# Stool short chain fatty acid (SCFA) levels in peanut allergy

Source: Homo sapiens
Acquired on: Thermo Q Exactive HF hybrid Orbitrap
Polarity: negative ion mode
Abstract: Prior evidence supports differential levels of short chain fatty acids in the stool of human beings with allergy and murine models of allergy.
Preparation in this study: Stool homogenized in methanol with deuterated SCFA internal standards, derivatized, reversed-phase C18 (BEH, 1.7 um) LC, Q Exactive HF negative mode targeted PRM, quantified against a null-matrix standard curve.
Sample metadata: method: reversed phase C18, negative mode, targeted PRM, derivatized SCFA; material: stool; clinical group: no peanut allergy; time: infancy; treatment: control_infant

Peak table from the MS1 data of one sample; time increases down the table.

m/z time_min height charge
174.828 6.22 6.6e3 -
221.024 6.22 6.8e3 -
256.822 6.22 5.7e3 -
152.996 6.23 6.0e3 -
348.132 6.23 3.2e4 1
263.150 6.23 1.3e4 -
191.019 6.23 7.1e3 -
378.779 6.23 5.7e3 -
161.002 6.23 5.6e3 -
294.982 6.24 6.0e3 -
216.993 6.24 5.9e3 -
235.861 6.24 2.7e4 -
250.887 6.24 1.3e4 -
196.946 6.24 1.0e4 -
283.954 6.24 6.6e3 -
366.178 6.25 1.2e4 -
174.914 6.25 9.6e3 -
320.904 6.26 6.3e3 -
309.084 6.26 7.3e3 -
236.912 6.26 6.2e3 -
336.168 6.27 2.1e4 -
298.104 6.27 1.1e4 -
370.066 6.27 6.0e3 -
322.152 6.27 1.9e4 -
174.998 6.27 1.1e4 -
338.055 6.28 6.9e3 -
204.993 6.28 6.5e3 -
210.983 6.28 6.0e3 -
235.989 6.28 2.5e4 -
287.079 6.30 1.5e4 -
252.099 6.30 8.4e3 -
320.118 6.30 6.5e3 -
198.885 6.30 6.5e3 -
257.919 6.30 6.5e3 -
155.012 6.30 5.8e3 -
362.184 6.31 1.4e4 -
282.073 6.32 1.3e4 -
279.110 6.32 2.9e4 1
343.105 6.32 1.2e4 -
314.874 6.32 7.7e3 -
326.904 6.32 7.2e3 -
229.901 6.32 5.7e3 -
353.857 6.32 5.7e3 -
196.941 6.33 6.5e3 -
191.019 6.33 6.4e3 -
185.027 6.34 6.1e3 -
161.002 6.34 5.9e3 -
207.986 6.34 5.9e3 -
379.821 6.34 6.7e3 -
410.813 6.34 6.6e3 -
237.897 6.34 5.7e3 -
191.931 6.35 6.2e3 -
256.890 6.35 5.6e3 -
429.860 6.35 7.8e3 -
333.938 6.35 6.3e3 -
278.078 6.35 5.8e3 -
231.871 6.36 6.2e3 -
164.835 6.36 5.7e3 -
372.903 6.36 5.7e3 -
242.080 6.36 5.6e3 -
266.078 6.36 1.3e4 -
174.998 6.36 1.2e4 -
318.875 6.36 7.4e3 -
217.884 6.37 6.5e3 -
230.900 6.37 5.7e3 -
325.862 6.38 1.4e4 -
169.048 6.38 6.0e3 -
218.853 6.38 6.0e3 -
325.184 6.39 6.1e3 -
320.904 6.39 6.1e3 -
182.896 6.40 5.9e3 -
420.860 6.41 5.9e3 -
196.069 6.41 7.3e3 -
219.931 6.41 7.1e3 -
211.003 6.41 6.2e3 -
179.892 6.41 6.3e3 -
219.045 6.41 6.3e3 -
231.871 6.41 6.0e3 -
279.010 6.41 5.8e3 -
189.920 6.42 2.3e4 -
362.147 6.42 1.7e4 -
187.894 6.42 6.2e3 -
150.933 6.42 5.8e3 -
228.963 6.43 8.0e3 -
290.991 6.43 6.0e3 -
328.034 6.43 5.6e3 -
360.045 6.44 1.1e4 -
315.833 6.44 9.2e3 -
345.864 6.44 6.8e3 -
377.844 6.44 6.4e3 -
191.019 6.44 6.1e3 -
359.871 6.44 5.9e3 -
267.887 6.44 6.1e3 -
265.011 6.46 5.9e3 -
292.909 6.47 6.5e3 -
272.921 6.47 6.2e3 -
229.901 6.47 5.8e3 -
259.910 6.48 5.9e3 -
195.924 6.48 5.8e3 -
332.932 6.48 5.6e3 -
